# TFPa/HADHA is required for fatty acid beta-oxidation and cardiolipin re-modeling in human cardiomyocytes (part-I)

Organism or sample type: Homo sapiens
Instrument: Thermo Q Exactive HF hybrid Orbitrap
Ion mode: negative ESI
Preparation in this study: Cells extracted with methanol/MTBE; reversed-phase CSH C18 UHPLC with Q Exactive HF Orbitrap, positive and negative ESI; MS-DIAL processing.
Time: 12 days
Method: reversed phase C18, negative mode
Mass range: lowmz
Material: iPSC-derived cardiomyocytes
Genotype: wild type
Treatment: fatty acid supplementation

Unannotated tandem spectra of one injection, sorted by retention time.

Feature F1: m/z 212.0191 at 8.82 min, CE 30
peaks = [
    (92.049, 29),
    (136.043, 25),
    (141.000, 31),
    (146.096, 48),
    (148.112, 100),
    (156.011, 21)
]

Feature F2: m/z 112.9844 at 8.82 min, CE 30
peaks = [
    (75.524, 100)
]

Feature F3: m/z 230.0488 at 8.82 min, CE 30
peaks = [
    (80.133, 42),
    (135.470, 41),
    (138.312, 39),
    (139.899, 40),
    (146.934, 38),
    (155.547, 41),
    (184.043, 74),
    (218.309, 100),
    (218.332, 71)
]

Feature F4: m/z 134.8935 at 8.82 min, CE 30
peaks = [
    (102.804, 1),
    (104.055, 1),
    (134.894, 100)
]

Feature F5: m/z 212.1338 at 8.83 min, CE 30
peaks = [
    (92.049, 30),
    (136.043, 19),
    (141.000, 31),
    (146.096, 44),
    (148.112, 100),
    (156.012, 18)
]

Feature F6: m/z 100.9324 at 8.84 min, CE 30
peaks = [
    (99.925, 56),
    (100.932, 100),
    (100.967, 1)
]

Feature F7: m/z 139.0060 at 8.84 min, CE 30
peaks = [
    (74.888, 3),
    (86.979, 4),
    (96.959, 100),
    (139.006, 36)
]

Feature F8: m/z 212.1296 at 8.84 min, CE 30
peaks = [
    (92.049, 32),
    (136.043, 23),
    (141.000, 32),
    (146.096, 50),
    (148.112, 100),
    (156.012, 25)
]

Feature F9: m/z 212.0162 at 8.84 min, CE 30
peaks = [
    (92.049, 27),
    (136.043, 24),
    (141.000, 30),
    (146.096, 44),
    (148.112, 100),
    (156.012, 20),
    (212.015, 7)
]

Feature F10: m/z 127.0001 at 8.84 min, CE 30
peaks = [
    (85.035, 96),
    (119.490, 100)
]

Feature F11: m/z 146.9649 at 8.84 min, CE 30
peaks = [
    (116.705, 100)
]

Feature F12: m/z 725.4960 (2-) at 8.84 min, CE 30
peaks = [
    (78.958, 2),
    (152.995, 16),
    (279.233, 79),
    (280.237, 4),
    (281.249, 100),
    (282.252, 7),
    (415.227, 17),
    (417.242, 9),
    (593.371, 5),
    (725.497, 4)
]

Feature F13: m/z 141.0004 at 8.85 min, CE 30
peaks = [
    (74.823, 85),
    (76.714, 89),
    (123.084, 100)
]

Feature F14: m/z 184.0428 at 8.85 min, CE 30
peaks = [
    (76.969, 6),
    (78.984, 1),
    (94.979, 4),
    (157.051, 1),
    (166.032, 14),
    (182.027, 1),
    (184.043, 100)
]

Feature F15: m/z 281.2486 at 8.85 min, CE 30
peaks = [
    (116.971, 1),
    (281.248, 100)
]

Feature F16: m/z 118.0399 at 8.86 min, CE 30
peaks = [
    (91.029, 54),
    (99.971, 12),
    (100.925, 45),
    (118.039, 100)
]

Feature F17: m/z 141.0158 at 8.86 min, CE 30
peaks = [
    (73.913, 84),
    (81.280, 85),
    (83.187, 78),
    (84.386, 92),
    (108.758, 94),
    (124.351, 100),
    (137.178, 88)
]

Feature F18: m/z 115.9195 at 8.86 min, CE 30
peaks = [
    (89.013, 29),
    (99.925, 25),
    (115.919, 100)
]

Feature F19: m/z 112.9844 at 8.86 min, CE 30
peaks = [
    (71.976, 78),
    (75.104, 67),
    (82.942, 81),
    (91.931, 100),
    (99.135, 75),
    (108.085, 80),
    (108.094, 71)
]

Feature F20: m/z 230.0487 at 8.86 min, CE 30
peaks = [
    (87.092, 37),
    (184.043, 47),
    (220.747, 100)
]

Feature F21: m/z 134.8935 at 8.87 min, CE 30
peaks = [
    (99.924, 1),
    (134.894, 100)
]

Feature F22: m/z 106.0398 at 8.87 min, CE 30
peaks = [
    (77.862, 4),
    (80.902, 4),
    (106.040, 100)
]

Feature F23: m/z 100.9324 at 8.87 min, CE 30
peaks = [
    (78.922, 1),
    (100.932, 100)
]

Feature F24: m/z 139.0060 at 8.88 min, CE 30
peaks = [
    (75.676, 4),
    (96.959, 100),
    (118.996, 5),
    (139.006, 38)
]

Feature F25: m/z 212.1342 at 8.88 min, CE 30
peaks = [
    (92.049, 29),
    (136.043, 22),
    (141.000, 28),
    (146.097, 49),
    (148.112, 100),
    (156.011, 21),
    (212.138, 6)
]

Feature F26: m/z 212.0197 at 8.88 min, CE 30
peaks = [
    (92.049, 29),
    (134.027, 7),
    (136.042, 23),
    (141.000, 32),
    (146.096, 47),
    (148.112, 100),
    (156.012, 23)
]

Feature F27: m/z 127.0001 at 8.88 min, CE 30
peaks = [
    (75.468, 93),
    (94.597, 100),
    (117.925, 90)
]

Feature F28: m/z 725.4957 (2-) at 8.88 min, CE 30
peaks = [
    (78.958, 3),
    (152.995, 16),
    (279.233, 86),
    (280.236, 5),
    (281.249, 100),
    (282.252, 7),
    (307.264, 2),
    (415.226, 13),
    (417.242, 7),
    (593.372, 4),
    (594.382, 2)
]

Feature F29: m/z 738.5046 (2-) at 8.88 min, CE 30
peaks = [
    (78.958, 7),
    (152.995, 22),
    (217.948, 2),
    (279.233, 100),
    (280.237, 17),
    (281.249, 69),
    (281.284, 2),
    (282.252, 13),
    (307.264, 67),
    (308.267, 14),
    (415.225, 21),
    (416.229, 5),
    (417.239, 3),
    (443.258, 3)
]

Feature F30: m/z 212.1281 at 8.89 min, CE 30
peaks = [
    (92.049, 28),
    (136.043, 22),
    (141.000, 28),
    (146.097, 44),
    (148.112, 100),
    (156.012, 20)
]

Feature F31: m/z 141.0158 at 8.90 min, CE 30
peaks = [
    (127.971, 98),
    (134.637, 100)
]

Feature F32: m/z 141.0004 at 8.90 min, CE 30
peaks = [
    (106.783, 100)
]

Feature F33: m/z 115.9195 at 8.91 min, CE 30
peaks = [
    (72.885, 6),
    (89.013, 26),
    (99.924, 29),
    (115.920, 100)
]

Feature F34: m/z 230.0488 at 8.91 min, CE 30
peaks = [
    (182.697, 46),
    (184.043, 97),
    (219.703, 100)
]

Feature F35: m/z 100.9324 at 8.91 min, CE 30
peaks = [
    (92.042, 1),
    (100.932, 100)
]

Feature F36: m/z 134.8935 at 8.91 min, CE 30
peaks = [
    (99.925, 3),
    (134.894, 100)
]

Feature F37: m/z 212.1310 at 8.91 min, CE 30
peaks = [
    (92.049, 28),
    (134.027, 5),
    (136.043, 20),
    (141.001, 27),
    (146.097, 44),
    (148.112, 100),
    (156.012, 18)
]

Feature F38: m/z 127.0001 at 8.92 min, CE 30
peaks = [
    (98.549, 100),
    (101.836, 94)
]

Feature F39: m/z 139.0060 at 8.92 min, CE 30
peaks = [
    (89.920, 4),
    (96.959, 100),
    (139.006, 38)
]

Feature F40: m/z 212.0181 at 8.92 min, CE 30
peaks = [
    (92.049, 26),
    (134.027, 5),
    (136.043, 22),
    (141.000, 31),
    (146.097, 43),
    (148.112, 100),
    (156.011, 18)
]

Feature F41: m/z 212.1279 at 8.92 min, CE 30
peaks = [
    (92.049, 31),
    (134.027, 5),
    (136.043, 23),
    (141.000, 27),
    (146.097, 49),
    (148.112, 100),
    (156.012, 20)
]

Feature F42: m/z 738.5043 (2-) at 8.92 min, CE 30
peaks = [
    (78.958, 5),
    (152.995, 21),
    (279.233, 100),
    (280.236, 19),
    (281.249, 57),
    (282.252, 11),
    (307.264, 50),
    (308.267, 10),
    (309.280, 9),
    (415.226, 19),
    (416.230, 5),
    (417.241, 5),
    (443.257, 3)
]

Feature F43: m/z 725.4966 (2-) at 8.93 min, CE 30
peaks = [
    (78.958, 4),
    (152.995, 18),
    (218.784, 2),
    (279.233, 82),
    (280.236, 19),
    (281.249, 100),
    (282.252, 22),
    (415.226, 13),
    (416.230, 4),
    (417.241, 9),
    (594.387, 4)
]

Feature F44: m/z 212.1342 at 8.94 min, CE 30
peaks = [
    (92.049, 29),
    (134.027, 6),
    (136.043, 23),
    (141.001, 31),
    (146.096, 44),
    (148.112, 100),
    (156.012, 23)
]

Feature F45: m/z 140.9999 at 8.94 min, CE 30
peaks = [
    (74.027, 100),
    (89.174, 91)
]

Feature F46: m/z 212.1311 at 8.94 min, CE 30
peaks = [
    (92.049, 27),
    (136.043, 21),
    (141.000, 31),
    (146.097, 43),
    (148.112, 100),
    (156.011, 20)
]

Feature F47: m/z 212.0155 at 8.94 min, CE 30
peaks = [
    (92.049, 26),
    (134.027, 6),
    (136.043, 23),
    (141.000, 27),
    (146.097, 44),
    (148.112, 100),
    (156.012, 17),
    (212.012, 7)
]

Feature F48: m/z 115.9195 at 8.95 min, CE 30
peaks = [
    (89.013, 22),
    (99.925, 22),
    (115.920, 100)
]

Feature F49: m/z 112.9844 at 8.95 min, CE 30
peaks = [
    (88.696, 81),
    (99.960, 96),
    (101.757, 100),
    (103.752, 81),
    (106.128, 85)
]

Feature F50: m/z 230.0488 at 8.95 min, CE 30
peaks = [
    (165.091, 15),
    (184.043, 17),
    (213.984, 34),
    (214.009, 100)
]

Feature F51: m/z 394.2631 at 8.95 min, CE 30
peaks = [
    (74.828, 57),
    (106.999, 54),
    (129.702, 57),
    (189.064, 66),
    (220.760, 100)
]

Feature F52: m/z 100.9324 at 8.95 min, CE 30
peaks = [
    (99.925, 53),
    (100.932, 100)
]

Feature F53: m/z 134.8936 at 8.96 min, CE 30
peaks = [
    (99.925, 1),
    (134.894, 100)
]

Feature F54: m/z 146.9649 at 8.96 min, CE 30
peaks = [
    (104.365, 96),
    (105.938, 100),
    (113.219, 99)
]

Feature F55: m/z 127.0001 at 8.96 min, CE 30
peaks = [
    (85.369, 100),
    (105.881, 74)
]

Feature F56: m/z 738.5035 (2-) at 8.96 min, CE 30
peaks = [
    (78.958, 3),
    (152.995, 20),
    (217.604, 4),
    (217.627, 3),
    (279.233, 100),
    (280.236, 6),
    (281.249, 52),
    (282.252, 2),
    (307.265, 44),
    (309.281, 9),
    (415.226, 21),
    (417.243, 5),
    (738.505, 3)
]

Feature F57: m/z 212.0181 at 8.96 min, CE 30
peaks = [
    (92.049, 28),
    (136.043, 21),
    (141.000, 29),
    (146.096, 41),
    (148.112, 100),
    (156.012, 19)
]

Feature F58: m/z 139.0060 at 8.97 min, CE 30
peaks = [
    (71.852, 3),
    (73.277, 4),
    (85.641, 4),
    (86.841, 4),
    (96.959, 100),
    (98.855, 4),
    (139.006, 30)
]

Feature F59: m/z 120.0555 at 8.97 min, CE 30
peaks = [
    (78.691, 7),
    (120.056, 100)
]

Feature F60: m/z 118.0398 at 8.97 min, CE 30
peaks = [
    (91.029, 44),
    (100.925, 20),
    (118.040, 100)
]

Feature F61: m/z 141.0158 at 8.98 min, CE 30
peaks = [
    (89.280, 100),
    (100.629, 86),
    (141.019, 94)
]

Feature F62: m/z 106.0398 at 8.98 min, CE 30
peaks = [
    (78.916, 5),
    (83.082, 4),
    (96.761, 4),
    (106.040, 100)
]

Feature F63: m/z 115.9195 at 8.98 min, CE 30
peaks = [
    (89.013, 17),
    (99.925, 27),
    (115.920, 100)
]

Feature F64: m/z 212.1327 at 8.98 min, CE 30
peaks = [
    (92.049, 33),
    (134.027, 6),
    (136.043, 24),
    (141.001, 29),
    (146.097, 43),
    (148.112, 100),
    (156.011, 22)
]

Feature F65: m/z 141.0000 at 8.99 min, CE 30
peaks = [
    (73.622, 84),
    (109.728, 100)
]

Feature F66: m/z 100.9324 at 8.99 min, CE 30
peaks = [
    (99.925, 58),
    (100.932, 100)
]

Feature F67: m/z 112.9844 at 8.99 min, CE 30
peaks = [
    (77.096, 86),
    (83.054, 87),
    (95.012, 86),
    (95.930, 95),
    (97.957, 88),
    (110.081, 86),
    (110.909, 100)
]

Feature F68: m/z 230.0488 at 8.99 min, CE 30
peaks = [
    (158.828, 15),
    (174.098, 13),
    (202.936, 13),
    (203.972, 20),
    (213.993, 100)
]

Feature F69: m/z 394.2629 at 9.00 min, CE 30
peaks = [
    (100.035, 63),
    (220.764, 100),
    (253.107, 69)
]

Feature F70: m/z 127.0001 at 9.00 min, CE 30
peaks = [
    (80.946, 100),
    (101.871, 92),
    (107.887, 97)
]

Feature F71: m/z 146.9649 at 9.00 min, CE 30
peaks = [
    (73.546, 95),
    (79.195, 100),
    (85.833, 92)
]

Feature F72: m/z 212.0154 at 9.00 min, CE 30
peaks = [
    (92.049, 30),
    (134.027, 5),
    (136.043, 19),
    (141.000, 31),
    (146.096, 45),
    (148.112, 100),
    (156.012, 19),
    (212.012, 5)
]

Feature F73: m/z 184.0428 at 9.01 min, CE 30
peaks = [
    (76.969, 5),
    (94.979, 3),
    (116.927, 1),
    (149.967, 1),
    (166.032, 13),
    (182.027, 1),
    (184.043, 100)
]

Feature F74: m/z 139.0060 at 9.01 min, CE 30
peaks = [
    (96.959, 100),
    (98.190, 6),
    (109.248, 5),
    (139.006, 31)
]

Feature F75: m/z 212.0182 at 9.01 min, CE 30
peaks = [
    (92.049, 27),
    (136.043, 22),
    (141.000, 29),
    (146.096, 44),
    (148.112, 100),
    (156.012, 20)
]

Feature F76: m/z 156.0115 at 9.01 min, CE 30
peaks = [
    (75.071, 1),
    (78.972, 2),
    (79.980, 2),
    (84.050, 1),
    (88.003, 1),
    (92.049, 40),
    (111.080, 1),
    (129.045, 2),
    (146.924, 1),
    (156.011, 100)
]

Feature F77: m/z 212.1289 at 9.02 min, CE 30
peaks = [
    (92.049, 32),
    (136.043, 23),
    (141.001, 29),
    (146.097, 47),
    (148.112, 100),
    (156.012, 22)
]

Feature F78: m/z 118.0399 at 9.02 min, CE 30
peaks = [
    (70.911, 17),
    (91.029, 69),
    (100.924, 58),
    (118.040, 100)
]

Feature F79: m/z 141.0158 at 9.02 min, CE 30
peaks = [
    (83.985, 77),
    (88.878, 77),
    (97.091, 73),
    (103.016, 75),
    (111.035, 91),
    (111.044, 80),
    (118.868, 82),
    (120.163, 77),
    (120.996, 81),
    (121.082, 79),
    (125.045, 93),
    (132.901, 77),
    (136.040, 84),
    (141.019, 100)
]

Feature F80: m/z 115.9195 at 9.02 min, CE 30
peaks = [
    (89.014, 25),
    (99.925, 25),
    (115.920, 100)
]

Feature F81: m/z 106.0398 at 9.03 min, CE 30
peaks = [
    (72.487, 4),
    (106.040, 100)
]

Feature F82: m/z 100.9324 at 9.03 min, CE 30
peaks = [
    (99.925, 54),
    (100.932, 100)
]

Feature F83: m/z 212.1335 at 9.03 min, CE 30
peaks = [
    (92.049, 26),
    (136.043, 22),
    (141.000, 31),
    (146.097, 42),
    (148.112, 100),
    (156.012, 19)
]

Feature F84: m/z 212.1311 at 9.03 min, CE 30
peaks = [
    (92.049, 29),
    (134.027, 6),
    (136.043, 23),
    (141.000, 33),
    (146.096, 48),
    (148.112, 100),
    (156.012, 23)
]

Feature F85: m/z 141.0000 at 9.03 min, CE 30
peaks = [
    (72.875, 100)
]

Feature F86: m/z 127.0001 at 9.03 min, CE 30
peaks = [
    (126.904, 100)
]

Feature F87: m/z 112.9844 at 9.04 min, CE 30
peaks = [
    (80.872, 100),
    (84.431, 87)
]

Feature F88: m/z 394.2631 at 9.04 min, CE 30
peaks = [
    (149.879, 23),
    (181.062, 21),
    (217.020, 100),
    (351.246, 21)
]

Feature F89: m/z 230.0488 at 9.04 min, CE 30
peaks = [
    (73.892, 64),
    (144.093, 68),
    (199.045, 70),
    (220.761, 100)
]

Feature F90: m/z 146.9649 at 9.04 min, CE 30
peaks = [
    (71.896, 78),
    (76.935, 76),
    (83.053, 84),
    (88.966, 100),
    (105.089, 85),
    (114.900, 94),
    (123.106, 90),
    (123.990, 97),
    (136.885, 99),
    (145.121, 92)
]

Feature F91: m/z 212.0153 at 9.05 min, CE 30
peaks = [
    (92.049, 28),
    (134.027, 5),
    (136.042, 22),
    (141.000, 33),
    (146.096, 45),
    (148.112, 100),
    (156.012, 19)
]
